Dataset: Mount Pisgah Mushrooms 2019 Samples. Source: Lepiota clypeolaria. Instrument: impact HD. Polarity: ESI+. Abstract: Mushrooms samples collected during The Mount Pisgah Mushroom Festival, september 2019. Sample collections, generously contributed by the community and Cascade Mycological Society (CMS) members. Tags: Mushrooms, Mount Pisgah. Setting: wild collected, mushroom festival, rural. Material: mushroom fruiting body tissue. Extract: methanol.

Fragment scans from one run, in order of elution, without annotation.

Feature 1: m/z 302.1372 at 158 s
114.029 / 9%
116.044 / 7%
130.039 / 10%
132.055 / 36%
142.041 / 10%
144.057 / 8%
159.069 / 100%
160.072 / 7%
170.038 / 19%
285.108 / 5%

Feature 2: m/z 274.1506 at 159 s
68.016 / 9%
84.013 / 25%
96.015 / 9%
102.027 / 3%
114.028 / 100%
115.031 / 5%
130.024 / 4%
142.025 / 30%
160.037 / 31%
185.078 / 3%

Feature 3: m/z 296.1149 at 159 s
125.999 / 22%
127.006 / 20%
161.024 / 38%
162.033 / 20%
163.039 / 19%
185.077 / 100%
186.083 / 24%
195.048 / 35%
228.111 / 19%
229.070 / 19%

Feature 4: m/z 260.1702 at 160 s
84.998 / 100%
86.001 / 4%
99.052 / 4%
144.077 / 13%
201.092 / 16%
215.009 / 5%
260.171 / 19%

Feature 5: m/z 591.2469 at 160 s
127.007 / 16%
129.076 / 9%
185.078 / 11%
186.085 / 13%
394.124 / 20%
488.180 / 44%
489.187 / 13%
547.254 / 100%
548.258 / 49%
549.261 / 10%

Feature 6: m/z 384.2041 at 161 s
95.031 / 6%
110.043 / 40%
156.053 / 7%
185.078 / 5%
320.185 / 8%
323.185 / 5%
338.197 / 100%
339.200 / 25%
340.210 / 7%
384.204 / 83%

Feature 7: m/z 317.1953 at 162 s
84.013 / 24%
98.030 / 18%
114.027 / 48%
128.045 / 40%
130.024 / 36%
142.025 / 40%
157.074 / 21%
174.055 / 100%
203.082 / 23%
300.120 / 35%

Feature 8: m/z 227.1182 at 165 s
70.033 / 22%
87.013 / 22%
95.055 / 8%
98.031 / 100%
116.043 / 30%
123.054 / 8%
127.006 / 14%
140.083 / 9%
166.100 / 7%
209.111 / 10%

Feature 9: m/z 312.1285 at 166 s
161.024 / 85%
162.032 / 89%
163.039 / 74%
173.051 / 37%
174.059 / 79%
185.077 / 100%
195.048 / 29%
196.055 / 79%
218.052 / 94%
229.071 / 32%

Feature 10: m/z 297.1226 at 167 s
125.999 / 27%
161.025 / 20%
162.033 / 74%
163.038 / 18%
173.051 / 17%
174.057 / 21%
185.077 / 100%
186.082 / 20%
229.071 / 23%
243.115 / 12%

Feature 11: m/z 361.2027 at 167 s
145.051 / 4%
147.068 / 5%
175.065 / 4%
191.061 / 15%
193.077 / 100%
194.080 / 12%
361.203 / 22%

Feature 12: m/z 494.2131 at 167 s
86.066 / 15%
115.989 / 31%
127.008 / 16%
133.076 / 17%
151.089 / 19%
161.999 / 100%
169.100 / 25%
185.078 / 36%
245.104 / 21%
348.137 / 15%

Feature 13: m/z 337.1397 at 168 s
105.042 / 3%
110.007 / 5%
121.074 / 5%
135.989 / 14%
153.017 / 100%
154.002 / 6%
154.019 / 6%
258.109 / 4%
319.128 / 29%
337.139 / 14%

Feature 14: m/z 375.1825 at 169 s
189.046 / 30%
190.049 / 3%
207.057 / 100%
208.061 / 12%
375.182 / 16%

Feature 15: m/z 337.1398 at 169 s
93.041 / 4%
105.041 / 4%
110.007 / 8%
121.074 / 6%
135.989 / 14%
153.017 / 100%
154.003 / 7%
154.017 / 7%
319.128 / 25%
337.139 / 11%

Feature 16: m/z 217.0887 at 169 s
83.018 / 58%
101.032 / 15%
111.017 / 52%
113.032 / 23%
127.048 / 19%
130.039 / 23%
141.034 / 29%
155.047 / 100%
171.999 / 19%
173.058 / 33%

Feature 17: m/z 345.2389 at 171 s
112.059 / 17%
115.060 / 11%
116.044 / 33%
135.090 / 13%
158.070 / 51%
175.098 / 53%
185.077 / 14%
286.190 / 14%
328.209 / 18%
345.239 / 100%

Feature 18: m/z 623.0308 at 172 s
331.941 / 9%
393.963 / 17%
413.969 / 14%
415.965 / 12%
455.983 / 15%
475.989 / 18%
477.984 / 39%
540.003 / 89%
558.013 / 28%
623.031 / 100%

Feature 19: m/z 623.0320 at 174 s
331.943 / 7%
393.963 / 17%
413.970 / 11%
415.965 / 10%
455.982 / 15%
475.987 / 15%
477.984 / 28%
540.003 / 83%
558.016 / 25%
623.031 / 100%

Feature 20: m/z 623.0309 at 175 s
393.964 / 15%
413.972 / 15%
415.966 / 12%
455.981 / 15%
475.988 / 14%
477.985 / 34%
540.003 / 86%
541.004 / 8%
558.016 / 26%
623.032 / 100%

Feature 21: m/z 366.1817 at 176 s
126.000 / 19%
127.005 / 19%
141.022 / 30%
161.038 / 24%
173.039 / 30%
185.077 / 70%
267.137 / 100%
320.173 / 56%
321.174 / 16%
366.181 / 30%

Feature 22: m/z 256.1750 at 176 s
84.050 / 11%
96.052 / 4%
114.064 / 67%
127.005 / 5%
142.061 / 100%
143.065 / 4%

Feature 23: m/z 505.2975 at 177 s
86.066 / 29%
202.104 / 11%
248.112 / 34%
265.139 / 12%
321.133 / 16%
375.183 / 10%
406.226 / 11%
434.222 / 100%
435.224 / 29%
488.271 / 30%

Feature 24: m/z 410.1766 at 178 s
109.072 / 8%
120.055 / 9%
127.006 / 10%
159.060 / 100%
160.063 / 9%
185.076 / 20%
200.018 / 20%
248.042 / 8%
266.055 / 7%
408.287 / 8%

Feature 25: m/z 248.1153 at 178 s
88.975 / 11%
97.072 / 5%
104.972 / 3%
109.073 / 15%
122.000 / 4%
127.086 / 8%
159.061 / 100%
160.064 / 6%
161.057 / 4%

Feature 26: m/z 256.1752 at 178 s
84.050 / 13%
114.064 / 82%
115.067 / 4%
142.062 / 100%
143.065 / 6%

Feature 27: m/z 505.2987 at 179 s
86.066 / 46%
140.119 / 15%
231.084 / 24%
248.112 / 45%
266.156 / 15%
321.131 / 18%
406.225 / 17%
434.223 / 100%
435.227 / 37%
488.271 / 31%

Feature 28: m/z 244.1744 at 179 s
72.048 / 5%
82.034 / 4%
84.050 / 100%
85.053 / 4%
88.976 / 4%
102.063 / 66%
109.073 / 4%
130.060 / 42%
159.061 / 22%
198.165 / 5%

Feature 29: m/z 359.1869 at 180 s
147.067 / 10%
191.061 / 100%
192.064 / 10%
359.186 / 11%

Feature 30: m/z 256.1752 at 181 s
84.050 / 21%
114.064 / 89%
115.067 / 4%
142.062 / 100%
143.066 / 5%

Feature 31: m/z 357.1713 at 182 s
107.058 / 3%
147.067 / 6%
191.061 / 100%
192.064 / 11%
357.171 / 16%

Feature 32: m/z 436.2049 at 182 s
110.044 / 15%
162.000 / 100%
185.077 / 20%
187.096 / 42%
188.099 / 16%
220.125 / 20%
387.257 / 51%
389.237 / 13%
401.232 / 14%
434.265 / 13%

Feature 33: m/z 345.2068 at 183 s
147.068 / 8%
159.068 / 7%
177.081 / 100%
178.084 / 11%
343.191 / 4%
345.206 / 14%

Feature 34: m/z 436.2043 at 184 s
115.989 / 20%
130.024 / 39%
143.987 / 24%
159.061 / 23%
161.077 / 28%
161.999 / 100%
187.094 / 29%
272.116 / 29%
290.128 / 29%
361.168 / 23%

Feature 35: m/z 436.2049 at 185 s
127.085 / 12%
130.024 / 22%
159.061 / 100%
161.076 / 18%
161.999 / 59%
179.027 / 28%
202.107 / 17%
272.117 / 13%
287.128 / 29%
359.153 / 12%

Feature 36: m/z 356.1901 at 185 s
127.006 / 100%
127.085 / 8%
128.008 / 4%
129.002 / 4%
139.008 / 13%
186.084 / 7%
220.102 / 10%
253.121 / 54%
254.124 / 6%
312.197 / 16%

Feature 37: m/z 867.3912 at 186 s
159.061 / 21%
179.027 / 28%
202.107 / 17%
287.129 / 64%
288.128 / 12%
305.140 / 50%
306.143 / 9%
359.154 / 28%
434.189 / 100%
435.192 / 24%

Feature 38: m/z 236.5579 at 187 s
84.013 / 29%
139.977 / 33%
152.005 / 34%
159.060 / 73%
172.985 / 28%
200.047 / 31%
207.071 / 29%
211.019 / 32%
214.045 / 43%
223.051 / 100%

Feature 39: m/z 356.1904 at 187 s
127.006 / 100%
139.008 / 19%
160.040 / 20%
161.085 / 14%
191.061 / 20%
202.089 / 22%
220.102 / 99%
253.120 / 48%
312.195 / 19%
356.189 / 17%

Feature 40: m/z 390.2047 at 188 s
126.028 / 9%
127.006 / 9%
158.037 / 6%
184.069 / 7%
185.078 / 24%
190.051 / 36%
191.058 / 5%
232.102 / 30%
250.115 / 26%
390.205 / 100%

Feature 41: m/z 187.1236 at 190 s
81.039 / 12%
83.054 / 12%
98.067 / 11%
100.084 / 100%
101.088 / 7%
105.040 / 7%
126.064 / 9%
143.093 / 14%
169.112 / 31%
187.123 / 39%

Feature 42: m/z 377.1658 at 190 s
122.000 / 10%
125.999 / 19%
127.005 / 9%
127.086 / 8%
157.044 / 5%
159.061 / 30%
161.083 / 5%
170.052 / 6%
185.077 / 100%
186.083 / 12%

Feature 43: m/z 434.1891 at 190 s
127.087 / 21%
159.061 / 100%
160.063 / 11%
161.999 / 30%
179.028 / 27%
185.076 / 16%
202.106 / 22%
287.128 / 35%
315.100 / 14%
359.151 / 13%

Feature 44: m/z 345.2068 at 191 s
147.068 / 8%
177.081 / 100%
178.084 / 10%
345.206 / 18%

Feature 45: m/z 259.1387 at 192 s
69.037 / 8%
86.066 / 5%
88.009 / 19%
98.067 / 100%
99.070 / 7%
116.080 / 64%
117.083 / 6%
144.077 / 61%
145.081 / 9%
212.181 / 13%

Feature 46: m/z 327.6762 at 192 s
125.998 / 15%
127.006 / 24%
134.072 / 13%
149.072 / 13%
161.084 / 44%
162.093 / 32%
163.100 / 35%
185.077 / 100%
186.082 / 20%
325.189 / 24%

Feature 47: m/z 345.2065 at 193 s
134.070 / 4%
147.067 / 15%
161.085 / 45%
162.092 / 20%
163.100 / 10%
175.065 / 44%
177.080 / 100%
178.083 / 9%
185.077 / 5%
345.207 / 21%

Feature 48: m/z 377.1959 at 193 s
161.084 / 100%
162.092 / 80%
163.100 / 39%
185.077 / 90%
186.081 / 19%
193.102 / 26%
217.151 / 50%
357.242 / 25%
360.229 / 14%
375.254 / 72%

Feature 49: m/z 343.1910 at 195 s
147.067 / 7%
175.065 / 100%
176.068 / 10%
343.190 / 10%

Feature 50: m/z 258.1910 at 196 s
88.009 / 100%
89.012 / 3%
98.067 / 12%
116.080 / 11%
144.077 / 10%
212.182 / 6%

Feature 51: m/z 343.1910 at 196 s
147.067 / 8%
161.084 / 19%
175.065 / 100%
176.068 / 11%
177.081 / 6%
343.190 / 9%

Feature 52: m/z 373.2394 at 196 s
134.070 / 5%
161.085 / 100%
162.091 / 42%
163.100 / 24%
164.108 / 7%
174.092 / 7%
175.102 / 7%
185.077 / 13%
215.135 / 8%
373.239 / 11%

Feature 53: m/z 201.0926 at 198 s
67.022 / 10%
79.023 / 7%
81.039 / 9%
91.024 / 36%
93.040 / 25%
95.020 / 10%
95.056 / 100%
109.072 / 22%
119.059 / 12%
137.070 / 15%

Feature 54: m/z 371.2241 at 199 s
134.072 / 12%
149.072 / 10%
161.084 / 100%
162.092 / 47%
163.100 / 55%
207.082 / 13%
209.098 / 35%
219.167 / 11%
341.176 / 14%
356.200 / 14%

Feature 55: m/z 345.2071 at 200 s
107.057 / 4%
161.085 / 100%
162.088 / 11%
175.063 / 5%
177.081 / 8%
243.074 / 4%
330.198 / 6%
345.207 / 15%

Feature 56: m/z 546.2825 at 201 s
109.072 / 15%
127.007 / 28%
145.036 / 15%
161.999 / 17%
177.010 / 17%
185.078 / 71%
186.084 / 37%
498.335 / 15%
499.333 / 100%
500.335 / 47%

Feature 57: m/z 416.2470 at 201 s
161.085 / 100%
162.088 / 15%
329.214 / 6%
398.230 / 3%
416.247 / 37%

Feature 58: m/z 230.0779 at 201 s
69.025 / 4%
79.022 / 4%
84.928 / 4%
99.994 / 9%
127.006 / 100%
130.041 / 4%
133.077 / 5%
143.004 / 10%
182.169 / 22%
186.086 / 10%

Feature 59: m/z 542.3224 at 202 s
127.007 / 32%
145.019 / 6%
185.077 / 92%
186.083 / 27%
230.079 / 6%
421.243 / 14%
437.240 / 5%
498.331 / 100%
499.335 / 32%
500.334 / 11%

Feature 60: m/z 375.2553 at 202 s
134.072 / 14%
148.074 / 8%
161.084 / 100%
162.091 / 46%
163.100 / 37%
175.101 / 12%
200.124 / 7%
217.151 / 13%
360.230 / 6%
375.255 / 16%

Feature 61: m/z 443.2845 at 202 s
161.085 / 50%
165.092 / 35%
177.081 / 65%
178.089 / 30%
179.096 / 63%
235.163 / 26%
259.070 / 27%
263.149 / 61%
264.153 / 26%
443.285 / 100%

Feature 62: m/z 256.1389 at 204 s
68.017 / 6%
84.014 / 87%
85.017 / 4%
96.013 / 3%
109.072 / 10%
114.027 / 24%
127.007 / 8%
127.086 / 22%
130.024 / 100%
142.026 / 8%

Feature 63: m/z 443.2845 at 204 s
134.071 / 17%
161.084 / 100%
162.092 / 65%
163.100 / 98%
217.152 / 14%
219.167 / 18%
279.145 / 42%
281.161 / 48%
428.260 / 32%
443.284 / 25%

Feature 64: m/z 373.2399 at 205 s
134.071 / 22%
148.075 / 15%
149.073 / 21%
161.085 / 100%
162.092 / 53%
163.100 / 86%
209.098 / 74%
219.167 / 39%
256.118 / 11%
373.239 / 18%

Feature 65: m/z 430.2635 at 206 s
161.085 / 100%
162.086 / 12%
186.085 / 4%
243.050 / 10%
261.064 / 3%
274.203 / 3%
329.213 / 7%
368.259 / 9%
369.262 / 4%
430.263 / 38%

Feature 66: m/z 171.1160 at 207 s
69.037 / 64%
79.022 / 57%
81.038 / 38%
91.025 / 41%
93.040 / 100%
95.056 / 51%
97.036 / 56%
107.057 / 57%
109.072 / 35%
111.053 / 30%

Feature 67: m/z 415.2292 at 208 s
209.066 / 13%
227.078 / 60%
228.081 / 7%
245.090 / 99%
246.093 / 11%
263.102 / 100%
264.105 / 13%
415.229 / 4%

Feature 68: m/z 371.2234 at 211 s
133.076 / 7%
147.094 / 6%
161.085 / 100%
162.092 / 50%
163.098 / 12%
167.048 / 9%
177.081 / 10%
209.098 / 22%
219.167 / 68%
220.170 / 6%

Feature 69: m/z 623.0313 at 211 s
393.962 / 18%
413.970 / 10%
415.965 / 12%
455.982 / 16%
475.990 / 16%
477.986 / 32%
540.003 / 96%
541.006 / 10%
558.016 / 31%
623.031 / 100%

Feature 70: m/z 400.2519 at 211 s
161.085 / 100%
162.088 / 12%
329.209 / 6%
400.250 / 35%

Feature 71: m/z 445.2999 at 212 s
134.071 / 15%
161.084 / 100%
162.091 / 60%
163.100 / 64%
164.105 / 11%
175.101 / 14%
217.151 / 29%
279.145 / 9%
427.288 / 15%
445.299 / 42%

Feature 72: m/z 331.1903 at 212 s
112.085 / 3%
130.039 / 4%
132.055 / 13%
144.057 / 100%
145.059 / 9%
146.036 / 26%
171.070 / 11%
188.050 / 18%
217.079 / 4%

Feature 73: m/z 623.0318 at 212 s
393.962 / 17%
413.969 / 13%
415.964 / 15%
455.982 / 20%
475.987 / 19%
477.985 / 29%
540.002 / 95%
541.009 / 9%
558.014 / 32%
623.031 / 100%

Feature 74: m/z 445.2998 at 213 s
161.085 / 100%
162.092 / 67%
163.100 / 59%
217.151 / 15%
219.167 / 82%
220.171 / 14%
279.145 / 17%
281.161 / 28%
443.283 / 11%
445.300 / 24%

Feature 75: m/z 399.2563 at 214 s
161.085 / 100%
162.092 / 45%
163.100 / 70%
180.116 / 12%
219.165 / 15%
226.127 / 37%
235.116 / 39%
237.132 / 61%
369.207 / 26%
384.232 / 20%

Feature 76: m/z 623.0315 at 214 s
331.945 / 9%
393.961 / 17%
413.968 / 16%
415.965 / 12%
455.981 / 16%
475.988 / 20%
477.985 / 32%
540.003 / 84%
558.015 / 27%
623.032 / 100%

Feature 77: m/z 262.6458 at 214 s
107.021 / 30%
125.998 / 62%
127.006 / 100%
170.053 / 29%
171.000 / 35%
177.107 / 19%
185.078 / 91%
186.084 / 67%
230.078 / 37%
235.115 / 26%

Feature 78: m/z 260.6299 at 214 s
107.021 / 20%
125.998 / 36%
127.006 / 100%
163.090 / 18%
170.052 / 21%
171.000 / 23%
185.077 / 68%
186.084 / 48%
230.079 / 28%
235.116 / 23%

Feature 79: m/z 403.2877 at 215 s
134.071 / 12%
161.084 / 100%
162.092 / 54%
163.100 / 41%
164.107 / 9%
175.102 / 14%
200.123 / 7%
217.151 / 14%
385.275 / 9%
403.287 / 19%

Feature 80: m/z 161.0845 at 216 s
77.007 / 3%
91.024 / 6%
93.040 / 7%
120.054 / 36%
131.035 / 14%
145.052 / 43%
146.059 / 40%
147.063 / 3%
159.068 / 4%
161.084 / 100%

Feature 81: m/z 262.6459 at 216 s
95.056 / 16%
119.059 / 11%
127.006 / 100%
133.076 / 11%
152.988 / 16%
171.000 / 48%
186.084 / 62%
221.094 / 10%
230.078 / 28%
261.126 / 12%

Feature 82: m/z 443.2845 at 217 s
84.050 / 21%
130.063 / 19%
161.084 / 100%
162.091 / 36%
163.100 / 91%
219.168 / 29%
279.145 / 57%
423.316 / 35%
441.268 / 28%
443.284 / 26%

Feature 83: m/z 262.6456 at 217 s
95.056 / 8%
126.000 / 10%
127.006 / 100%
152.987 / 10%
170.053 / 7%
171.001 / 13%
185.078 / 16%
186.085 / 77%
230.079 / 25%
261.125 / 7%

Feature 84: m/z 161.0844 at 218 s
91.024 / 6%
93.040 / 10%
105.018 / 7%
119.047 / 6%
120.054 / 46%
131.035 / 20%
145.052 / 54%
146.059 / 56%
159.070 / 5%
161.084 / 100%

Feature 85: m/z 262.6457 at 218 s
93.040 / 12%
127.006 / 100%
151.009 / 13%
152.988 / 12%
165.025 / 17%
171.000 / 34%
186.086 / 33%
230.079 / 24%
233.095 / 13%
261.127 / 13%

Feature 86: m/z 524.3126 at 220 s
127.006 / 15%
185.078 / 9%
263.107 / 11%
281.118 / 8%
403.233 / 14%
421.245 / 100%
422.248 / 30%
423.248 / 7%
480.323 / 47%
481.324 / 16%

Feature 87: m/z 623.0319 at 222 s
393.963 / 17%
413.967 / 10%
415.964 / 11%
455.980 / 15%
475.987 / 17%
477.985 / 28%
540.004 / 89%
541.006 / 11%
558.014 / 25%
623.031 / 100%

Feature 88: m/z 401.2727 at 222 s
134.073 / 30%
147.067 / 16%
161.085 / 87%
162.092 / 55%
163.100 / 100%
219.169 / 21%
235.116 / 27%
237.132 / 68%
399.251 / 23%
401.269 / 18%

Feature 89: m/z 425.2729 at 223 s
134.071 / 11%
161.084 / 100%
162.092 / 54%
163.100 / 56%
175.101 / 11%
217.152 / 23%
263.149 / 11%
395.225 / 15%
410.249 / 21%
411.292 / 12%

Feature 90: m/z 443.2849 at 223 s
141.067 / 5%
161.084 / 100%
162.089 / 16%
163.098 / 8%
217.151 / 3%
279.145 / 4%
441.270 / 3%
443.284 / 89%

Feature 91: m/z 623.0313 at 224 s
331.944 / 9%
393.962 / 17%
413.970 / 9%
415.966 / 10%
455.982 / 12%
475.988 / 16%
477.983 / 33%
540.003 / 89%
558.015 / 26%
623.032 / 100%

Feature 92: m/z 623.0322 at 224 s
393.965 / 18%
413.972 / 11%
415.966 / 13%
455.981 / 14%
475.991 / 17%
477.984 / 33%
540.003 / 85%
541.008 / 9%
558.014 / 26%
623.031 / 100%

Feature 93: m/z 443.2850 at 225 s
161.084 / 100%
162.090 / 36%
163.098 / 22%
175.101 / 6%
185.077 / 8%
217.151 / 9%
219.167 / 6%
423.259 / 6%
441.267 / 19%
443.284 / 75%

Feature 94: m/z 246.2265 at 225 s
88.045 / 15%
102.063 / 4%
106.058 / 10%
132.076 / 7%
137.035 / 4%
184.184 / 4%
202.198 / 4%
228.214 / 25%
229.216 / 3%
246.226 / 100%

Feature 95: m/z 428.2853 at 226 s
134.071 / 13%
161.085 / 94%
162.091 / 45%
163.100 / 96%
164.104 / 11%
219.167 / 44%
263.149 / 100%
264.152 / 18%
409.276 / 16%
428.289 / 29%

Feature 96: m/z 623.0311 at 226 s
331.942 / 12%
393.961 / 17%
413.969 / 10%
415.962 / 10%
455.982 / 19%
475.990 / 16%
477.985 / 27%
540.002 / 90%
558.014 / 32%
623.031 / 100%

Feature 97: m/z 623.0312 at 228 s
393.962 / 17%
413.969 / 14%
415.966 / 11%
455.981 / 17%
475.989 / 20%
477.986 / 30%
540.003 / 90%
541.006 / 8%
558.014 / 24%
623.032 / 100%

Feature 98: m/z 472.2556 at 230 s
158.069 / 21%
161.084 / 50%
162.092 / 38%
163.100 / 100%
247.200 / 54%
309.193 / 78%
369.188 / 19%
385.184 / 54%
469.333 / 63%
470.336 / 27%

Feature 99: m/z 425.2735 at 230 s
134.071 / 14%
148.076 / 11%
161.085 / 88%
162.092 / 52%
163.100 / 79%
217.151 / 15%
219.167 / 24%
261.133 / 100%
262.137 / 20%
263.149 / 54%

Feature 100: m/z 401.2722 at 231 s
134.070 / 22%
136.036 / 15%
148.076 / 19%
161.085 / 100%
162.092 / 42%
163.100 / 84%
177.107 / 16%
237.132 / 62%
247.200 / 38%
401.269 / 21%
